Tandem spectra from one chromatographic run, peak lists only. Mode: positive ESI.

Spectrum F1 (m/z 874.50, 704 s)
204.082	31
274.090	61
292.101	47
576.224	31
592.215	47
593.204	52
812.303	30
841.414	35
853.400	29
854.430	33
855.236	59
855.554	44
856.494	30
857.981	30
858.484	52
858.920	36
859.311	37
859.477	47
861.402	44
862.330	50
862.487	30
864.687	42
865.586	39
866.524	100
867.389	45
867.536	84
868.536	35
872.388	31

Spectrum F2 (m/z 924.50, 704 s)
204.086	60
274.094	100
292.103	33
592.210	51
839.441	34
900.534	37
901.392	28
902.387	27
905.346	28
905.505	38
906.240	32
906.498	46
909.476	60
910.429	27
910.556	37
913.154	45
915.388	50
917.394	50
919.503	31
919.645	38
919.932	59
920.064	29
921.549	29
922.062	38
922.352	33

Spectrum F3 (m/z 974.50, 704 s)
204.087	30
274.091	100
292.105	53
592.219	30
951.521	25
952.841	25
953.463	33
953.809	40
953.952	51
954.091	56
954.367	51
954.536	29
954.777	34
957.375	27
959.418	26
959.520	39
959.659	44
959.951	33
960.096	36
960.232	35
960.366	41
965.510	26
965.660	34
966.480	27
970.833	25
971.378	32
971.481	53
972.213	27

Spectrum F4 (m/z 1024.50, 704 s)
204.088	39
274.091	95
292.105	63
343.210	100
366.134	37
462.270	46
657.253	39
998.134	40
1001.386	44
1002.588	37
1006.186	35
1007.429	35
1015.512	46
1016.628	42
1017.078	39
1018.070	39
1018.531	38
1019.279	36
1020.410	37
1022.427	36
1022.540	43

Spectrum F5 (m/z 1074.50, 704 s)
204.086	51
274.091	100
292.102	52
343.207	32
1052.060	40
1052.171	32
1052.280	69
1052.389	36
1052.511	49
1055.444	38
1056.042	34
1056.285	34
1056.533	97
1056.785	73
1057.053	50
1057.296	36
1057.556	62
1057.808	34
1058.041	36
1058.286	43
1058.539	40
1062.544	29
1066.019	40
1066.531	42
1067.785	39
1069.544	31
1071.516	43
1072.914	35

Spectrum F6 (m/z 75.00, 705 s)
53.003	13
56.050	5
57.071	6
59.049	100
60.047	5
60.081	13
61.030	11
69.043	17
70.065	14
72.081	6

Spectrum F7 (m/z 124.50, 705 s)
58.065	60
59.049	30
59.073	13
60.045	6
65.040	20
67.051	11
70.067	13
72.083	18
73.065	18
77.042	11
78.035	7
79.055	8
81.070	9
83.082	5
86.062	7
89.060	15
91.055	6
93.035	8
93.060	13
102.057	11
107.077	6
108.081	7
109.014	17
114.092	12
118.086	100
119.086	7
121.029	7
122.100	11

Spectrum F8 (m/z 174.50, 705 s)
91.055	28
93.069	20
95.083	17
96.952	56
105.071	17
107.049	23
114.961	100
117.066	18
120.082	27
133.101	16
135.047	42
135.081	40
136.087	16
142.994	96
143.084	18
149.023	44
150.027	25
151.109	29
152.066	17
158.097	20
159.073	17
160.086	19
161.093	17
162.112	59
163.041	51
163.115	25
169.079	20
171.026	31

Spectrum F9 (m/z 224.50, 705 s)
121.064	25
143.085	23
145.100	23
149.024	82
149.056	19
157.102	17
159.064	41
163.110	17
165.053	20
167.068	40
173.083	19
175.099	18
177.128	29
181.090	16
188.071	17
193.086	26
195.099	42
201.117	21
205.159	100
206.095	18
207.172	17
209.099	27
210.093	20
217.105	27
219.173	18
220.182	32
221.184	24
222.115	28

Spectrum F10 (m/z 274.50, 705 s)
121.028	8
121.063	5
131.083	6
135.079	23
149.022	100
150.025	10
177.089	7
179.068	10
189.093	5
191.106	5
195.100	55
196.103	8
201.043	4
203.110	6
205.082	6
207.099	16
221.114	6
235.122	4
237.111	21
249.112	7
255.118	11
265.143	4
269.126	4

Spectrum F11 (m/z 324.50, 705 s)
85.028	8
207.099	7
210.089	9
211.087	8
212.094	11
213.100	15
226.072	23
227.116	28
229.094	15
240.087	18
241.096	75
242.097	16
255.111	63
256.111	14
269.125	8
275.100	7
281.136	11
283.105	100
284.107	24
287.135	15
297.123	13
299.137	12
302.230	23
303.231	7
315.131	84
316.134	26
317.140	10
321.131	10

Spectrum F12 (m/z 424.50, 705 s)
112.896	8
133.096	11
143.085	8
149.023	9
159.114	11
201.164	8
207.031	9
221.085	11
229.145	15
243.171	9
275.100	8
287.107	8
296.100	8
321.254	12
339.268	17
340.272	10
363.160	9
405.225	11
407.138	9
409.192	12
413.165	8
414.121	9
414.297	100
415.205	9
415.297	49
416.292	8
417.197	8
421.139	8

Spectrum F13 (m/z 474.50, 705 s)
126.022	8
147.065	6
209.130	5
213.161	5
221.083	5
227.143	5
229.149	5
319.242	11
337.253	34
338.255	9
339.266	7
341.016	18
342.015	5
353.250	5
359.158	18
360.168	5
429.085	12
430.095	6
445.121	13
453.223	7
455.197	5
459.178	6
461.183	10
462.266	100
463.267	41
464.258	35
465.278	8
470.270	6

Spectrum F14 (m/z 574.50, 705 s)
197.081	11
327.137	5
343.167	8
401.202	5
429.241	10
500.220	9
518.242	8
536.241	14
537.239	7
551.235	9
551.495	6
552.235	7
553.226	8
554.254	100
555.254	53
556.261	18
557.247	10
558.367	5
559.287	6
560.269	15
561.254	20
562.182	10
562.259	6
563.291	14
564.234	5
567.256	8
569.295	16
571.228	7

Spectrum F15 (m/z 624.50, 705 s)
180.101	5
299.137	5
303.169	9
341.125	5
345.121	8
355.067	12
356.070	6
357.181	48
358.186	11
369.138	5
385.116	4
414.301	24
415.302	9
481.258	7
484.240	7
603.317	29
604.327	9
605.333	100
606.338	43
607.337	15
608.353	9
609.332	16
610.187	19
610.330	5
611.181	10
612.180	11
613.179	5

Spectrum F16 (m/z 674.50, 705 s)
315.121	58
317.115	25
333.145	55
337.113	29
369.138	44
385.114	58
443.148	29
461.156	87
464.285	89
465.285	35
479.169	49
511.203	39
512.205	28
529.208	99
530.209	35
547.217	40
548.223	25
587.214	32
592.215	33
629.227	100
630.230	37
647.240	41
653.286	29
657.254	26
665.249	69
666.264	44
667.331	34
671.292	27

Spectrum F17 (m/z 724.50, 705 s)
245.069	8
311.016	14
369.141	23
385.117	45
386.121	7
387.128	10
499.125	7
501.137	9
515.105	45
516.111	10
517.120	19
592.214	7
687.209	8
688.228	6
703.207	16
705.238	23
706.243	9
709.248	11
710.254	7
711.365	12
715.303	12
716.281	7
717.281	8
718.253	7
719.231	11
720.222	6
721.211	100
722.211	48

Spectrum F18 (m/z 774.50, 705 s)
385.127	14
629.281	14
720.342	15
736.266	15
751.438	16
751.628	14
753.310	16
754.338	17
754.377	49
755.383	100
756.376	50
757.374	21
758.200	31
758.370	27
759.216	43
760.212	22
760.443	18
761.211	18
762.400	16
764.114	39
764.481	14
766.126	17
766.324	16
767.345	15
768.343	18
769.346	23
770.374	21
771.303	25

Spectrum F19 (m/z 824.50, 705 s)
343.208	94
592.198	61
802.425	39
804.235	34
805.050	39
806.340	44
808.490	57
810.049	41
810.315	48
810.432	46
812.364	51
815.186	37
816.390	60
818.464	51
821.251	52
821.467	33
822.299	40
822.498	100

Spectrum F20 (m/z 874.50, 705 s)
274.095	93
292.102	57
551.508	26
577.520	40
578.534	46
603.534	27
842.942	24
852.705	25
853.216	26
853.465	32
853.807	28
854.370	36
855.438	25
856.393	30
857.416	53
859.425	26
860.420	27
861.255	28
861.422	33
862.488	55
864.140	26
864.348	33
864.490	37
866.520	100
867.540	42
868.522	46
871.411	26
871.457	50

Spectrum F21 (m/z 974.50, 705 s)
204.088	27
274.089	100
292.103	43
937.305	19
952.563	31
953.654	30
953.800	29
953.942	70
954.092	41
954.228	41
954.376	32
954.524	33
954.643	21
954.783	23
955.485	41
957.374	19
959.801	26
959.952	33
960.093	25
960.236	23
961.401	22
961.600	25
965.529	33
965.810	21
969.239	20
971.482	28
971.949	21
972.354	25

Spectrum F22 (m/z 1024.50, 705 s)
204.086	73
274.090	100
292.101	66
343.203	88
366.139	48
657.250	39
1002.913	45
1003.424	58
1004.587	40
1007.526	42
1007.654	45
1009.515	73
1010.348	39
1011.355	48
1011.525	44
1011.837	52
1015.509	91
1016.517	91
1019.405	39
1021.029	55
1021.936	49
1022.351	75

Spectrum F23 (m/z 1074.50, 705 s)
204.087	24
274.092	100
292.101	54
366.141	24
1051.944	28
1052.068	25
1052.174	26
1052.281	38
1052.396	31
1052.511	51
1052.743	22
1056.294	36
1056.525	49
1056.767	49
1057.041	34
1057.300	39
1057.542	22
1057.806	31
1061.508	21
1066.024	30
1066.277	34
1066.531	31
1066.787	25
1067.534	23
1069.535	32
1070.549	24
1072.567	30
1072.747	26

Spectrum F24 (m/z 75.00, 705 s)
51.024	6
53.003	13
58.028	4
59.049	100
60.047	6
61.036	9
69.045	10
70.063	6

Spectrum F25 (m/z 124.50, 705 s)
55.054	6
58.066	49
59.049	28
59.072	14
60.050	6
65.039	15
67.055	9
69.069	8
70.065	20
72.082	21
73.064	13
77.039	9
80.053	6
81.069	7
84.961	6
91.055	6
96.948	8
105.069	7
106.066	9
107.053	9
108.079	8
114.072	8
114.092	9
115.069	7
118.087	100
119.092	11
121.030	25
122.072	8

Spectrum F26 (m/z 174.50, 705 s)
70.066	15
77.037	32
79.055	15
80.972	16
81.071	24
84.960	25
91.053	29
93.071	15
96.950	63
105.069	15
114.962	100
115.054	14
120.081	24
128.058	16
130.059	18
135.043	29
142.994	49
143.115	16
149.025	40
157.101	18
158.091	19
161.096	22
162.113	36
163.040	18
165.058	18
169.075	23
170.097	24
171.023	18

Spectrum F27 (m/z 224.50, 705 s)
69.070	25
81.070	20
91.054	23
93.072	26
119.085	23
121.063	44
125.060	19
129.069	21
135.080	19
143.082	18
145.102	35
149.023	94
151.076	25
159.066	27
163.111	59
165.055	23
167.068	57
177.129	26
191.105	22
195.101	38
205.123	33
205.158	100
207.173	19
211.126	23
212.137	16
217.107	24
219.175	26
220.183	34

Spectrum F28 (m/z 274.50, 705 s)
121.028	4
121.063	5
131.085	6
135.080	22
147.079	4
149.023	100
149.096	6
150.027	15
163.113	4
177.091	9
179.069	11
189.092	5
191.104	9
195.102	64
196.104	10
203.105	4
205.087	7
207.102	19
221.119	9
223.133	4
225.104	5
231.104	5
237.112	22
238.116	4
249.112	9
255.120	10
263.119	11
265.145	5

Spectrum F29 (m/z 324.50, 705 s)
210.091	13
211.089	8
212.096	15
213.104	18
215.118	8
225.069	8
226.076	20
227.120	29
229.097	17
240.090	17
241.099	80
242.101	20
255.113	70
256.115	17
269.127	12
281.137	9
283.109	100
284.111	31
287.138	15
297.123	17
299.142	13
301.148	13
302.233	26
312.214	8
315.134	85
316.139	23
317.143	10
321.130	13

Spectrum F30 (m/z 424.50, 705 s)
159.114	9
177.123	7
187.147	6
207.028	8
229.141	9
239.166	6
295.103	6
321.251	15
333.112	7
339.269	20
340.269	9
401.176	7
402.283	8
403.169	7
405.257	8
406.146	7
409.213	8
410.200	8
411.217	8
412.280	7
413.204	8
414.206	9
414.297	100
415.168	13
415.301	31
418.253	9
419.118	8
422.200	7

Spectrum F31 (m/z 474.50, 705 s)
126.020	5
221.083	4
227.141	6
281.049	5
295.102	5
319.241	6
337.250	27
338.251	6
341.017	15
343.015	4
359.157	16
429.084	11
431.084	6
445.120	17
446.114	6
447.111	6
451.206	5
453.213	5
454.286	5
461.203	7
462.142	8
462.266	100
463.270	26
464.259	25
465.212	5
465.288	8
466.246	5
470.270	7

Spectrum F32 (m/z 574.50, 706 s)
197.081	9
315.137	7
343.169	8
379.212	6
429.239	7
500.229	7
518.242	8
519.234	8
536.245	16
538.274	11
551.300	6
552.237	8
552.300	6
553.295	8
554.258	100
555.261	48
556.259	28
557.256	16
560.262	23
561.263	16
562.178	9
563.241	8
563.305	10
564.367	6
565.356	9
568.178	6
569.270	12
570.336	8

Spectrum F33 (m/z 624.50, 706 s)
180.101	5
303.171	11
315.135	6
341.124	5
345.124	5
355.070	16
356.073	6
357.180	39
358.185	11
369.138	6
414.303	26
415.303	8
480.246	7
481.251	4
484.240	6
576.233	4
603.319	21
604.321	9
605.334	100
606.341	44
607.339	12
608.335	9
609.336	17
610.185	24
610.338	7
611.184	11
612.188	12
613.177	7

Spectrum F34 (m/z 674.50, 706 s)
315.113	59
317.107	22
333.144	65
337.113	21
369.137	31
385.116	34
461.151	75
464.284	100
465.282	33
479.162	40
511.192	42
512.203	22
529.208	70
530.208	24
547.218	41
587.209	34
629.217	92
630.224	32
647.228	35
649.252	22
651.320	23
655.350	21
665.238	42
666.254	22
667.278	32
669.293	25
671.265	27
672.288	22

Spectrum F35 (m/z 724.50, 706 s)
245.069	7
311.014	16
369.139	22
385.115	39
386.119	7
499.122	13
500.136	7
515.103	46
516.101	12
517.114	22
592.214	8
687.221	7
703.195	8
705.231	20
706.236	9
708.132	8
709.251	17
709.369	6
711.348	16
712.344	8
713.372	8
715.297	13
716.187	6
719.228	10
720.180	6
720.271	8
721.213	100
722.212	40

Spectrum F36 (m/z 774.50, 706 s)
274.093	19
592.209	17
751.387	17
752.368	18
754.384	92
755.213	18
755.384	100
756.244	17
756.378	39
757.364	31
758.217	41
758.401	22
759.227	39
760.192	35
761.391	34
762.188	21
762.331	16
763.225	17
763.407	25
764.111	60
764.345	16
765.104	18
765.335	33
766.082	22
767.206	25
767.359	26
771.387	21
772.468	17

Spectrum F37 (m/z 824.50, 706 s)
274.095	51
343.214	100
801.410	61
805.189	46
805.338	54
809.940	37
810.304	37
811.403	54
813.418	56
815.198	51
815.321	42
819.450	45
820.335	62
820.847	47
821.271	76
822.244	49
822.506	50

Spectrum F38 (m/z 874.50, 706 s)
204.089	39
274.092	100
292.106	45
576.232	30
592.207	28
852.270	39
852.428	44
853.015	30
853.417	37
855.234	35
857.332	26
862.490	40
863.499	34
864.500	28
864.905	28
865.245	36
865.482	51
866.525	82
866.653	30
867.518	56
868.300	26
868.428	25
869.392	48
870.690	29
871.171	30
871.424	29
871.968	26
872.435	27

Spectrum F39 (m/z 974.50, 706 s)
204.086	29
274.092	100
292.098	60
948.373	25
951.515	31
953.518	26
953.657	24
953.800	63
953.944	74
954.084	86
954.232	61
954.378	57
954.521	30
954.660	31
959.232	30
959.381	39
959.513	28
959.652	37
959.812	40
959.945	44
960.091	24
960.524	25
962.129	28
964.599	25
965.523	29
966.221	25
967.448	34
972.488	30

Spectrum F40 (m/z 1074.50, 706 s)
204.085	38
274.091	100
292.101	49
343.206	16
1051.540	18
1052.049	23
1052.168	23
1052.282	32
1052.397	28
1052.500	22
1052.624	17
1052.830	18
1056.279	19
1056.533	42
1056.776	34
1057.042	37
1057.279	17
1057.536	15
1057.604	15
1058.282	20
1059.040	21
1060.566	30
1060.831	15
1062.262	17
1062.865	15
1066.025	18
1066.258	19
1067.537	16

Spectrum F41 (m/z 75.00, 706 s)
51.024	10
53.002	27
53.039	4
55.050	7
56.050	4
58.866	7
59.049	100
60.054	11
60.081	9
61.039	11
65.040	6
69.044	18
70.068	8
72.040	7
72.081	9

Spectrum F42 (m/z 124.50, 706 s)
51.024	7
53.035	6
58.064	59
59.049	26
59.071	15
60.046	5
61.026	14
65.037	24
66.042	6
68.979	6
70.064	13
72.080	13
73.065	20
77.036	8
78.037	5
84.080	8
84.959	5
91.059	10
93.058	10
100.077	6
106.068	9
109.009	17
114.087	7
117.066	6
118.086	100
119.090	5
121.028	12
122.097	15

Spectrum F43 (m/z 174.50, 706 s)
73.062	24
84.959	28
93.068	23
95.084	17
96.950	18
103.041	22
107.077	16
114.960	100
120.084	20
128.056	27
130.065	19
133.061	15
135.044	26
135.083	29
135.100	16
142.992	73
149.024	52
151.104	15
155.062	15
159.071	21
161.093	15
162.112	36
163.039	16
165.092	15
167.101	17
169.074	21
171.023	35
171.146	16

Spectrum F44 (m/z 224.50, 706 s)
69.070	16
77.037	22
91.054	20
93.069	17
107.051	16
119.084	16
121.064	55
125.060	17
129.067	22
135.117	20
145.101	36
147.077	17
149.023	82
155.086	18
159.066	31
163.112	33
165.056	29
167.070	57
177.127	33
179.068	16
195.103	27
205.123	20
205.157	100
210.114	22
211.132	35
217.110	38
219.175	19
220.181	17

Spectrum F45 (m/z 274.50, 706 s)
121.064	4
131.084	4
135.078	19
149.021	100
150.024	14
167.069	4
177.089	8
179.068	11
191.103	5
193.092	4
195.100	53
196.104	10
203.104	4
205.083	8
207.100	18
221.114	9
223.130	6
237.111	17
238.113	5
249.109	8
255.119	8
263.113	9

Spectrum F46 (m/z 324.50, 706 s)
85.028	10
198.079	11
210.090	14
211.088	13
212.097	22
213.102	20
215.118	22
226.073	28
227.117	43
228.118	11
229.099	20
240.090	31
241.096	100
242.099	17
255.113	76
256.115	18
269.128	14
283.107	94
284.112	22
285.118	10
287.139	23
297.126	17
299.138	20
301.154	14
302.234	25
315.134	94
316.137	20
321.132	11

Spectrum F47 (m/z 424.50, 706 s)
139.112	9
185.117	100
186.120	11
203.128	24
229.145	6
295.105	9
297.246	20
298.246	7
315.253	26
316.254	7
321.262	10
339.273	11
341.022	7
369.142	7
402.224	6
405.228	8
406.248	10
409.175	12
410.205	8
412.187	6
412.260	9
413.176	11
413.260	9
414.302	84
415.219	11
415.301	31
418.269	9
422.203	6

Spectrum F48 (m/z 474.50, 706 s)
147.064	7
221.084	7
295.102	8
319.246	10
337.253	27
338.258	7
341.019	22
342.018	8
359.159	17
369.128	7
429.089	15
430.089	13
431.094	6
445.122	22
446.118	14
447.129	8
452.189	6
453.218	9
454.263	9
461.185	7
462.267	100
463.270	45
464.225	26
464.274	28
465.284	9
466.309	7
469.211	8
470.248	11

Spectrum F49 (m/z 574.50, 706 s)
133.085	7
197.083	10
343.161	12
369.140	6
401.194	7
417.171	6
429.242	12
518.232	14
536.245	14
538.251	10
552.232	7
553.213	9
554.254	100
555.257	33
556.247	9
557.260	14
559.244	10
560.182	6
560.255	20
561.261	14
562.290	11
563.300	6
564.333	10
565.345	8
566.355	7
568.251	7
569.302	12
571.249	8

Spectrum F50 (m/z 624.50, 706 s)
303.166	13
315.133	5
345.121	10
355.068	13
356.067	6
357.066	5
357.179	44
358.183	9
369.141	5
414.297	24
415.303	8
480.250	6
484.242	7
603.311	29
604.319	12
605.331	100
606.203	5
606.334	39
607.336	15
608.338	8
609.327	21
610.177	22
610.335	8
611.183	21
612.176	10
613.181	5
613.298	5
619.267	6

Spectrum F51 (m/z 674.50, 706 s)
315.103	64
333.143	55
369.141	25
385.115	24
461.153	76
464.281	89
479.163	35
511.191	46
512.190	23
529.201	85
530.207	30
547.216	46
587.207	25
629.223	100
630.226	33
647.234	51
648.228	22
649.254	21
651.300	33
653.309	40
663.260	21
665.248	55
666.248	25
667.268	30
668.296	22
670.349	25
671.279	41
672.265	23

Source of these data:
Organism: Homo sapiens
Instrument: TripleTOF 5600+
Run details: method: SWATH positive mode; material: serum; clinical group: NASH with hepatocellular carcinoma
Title: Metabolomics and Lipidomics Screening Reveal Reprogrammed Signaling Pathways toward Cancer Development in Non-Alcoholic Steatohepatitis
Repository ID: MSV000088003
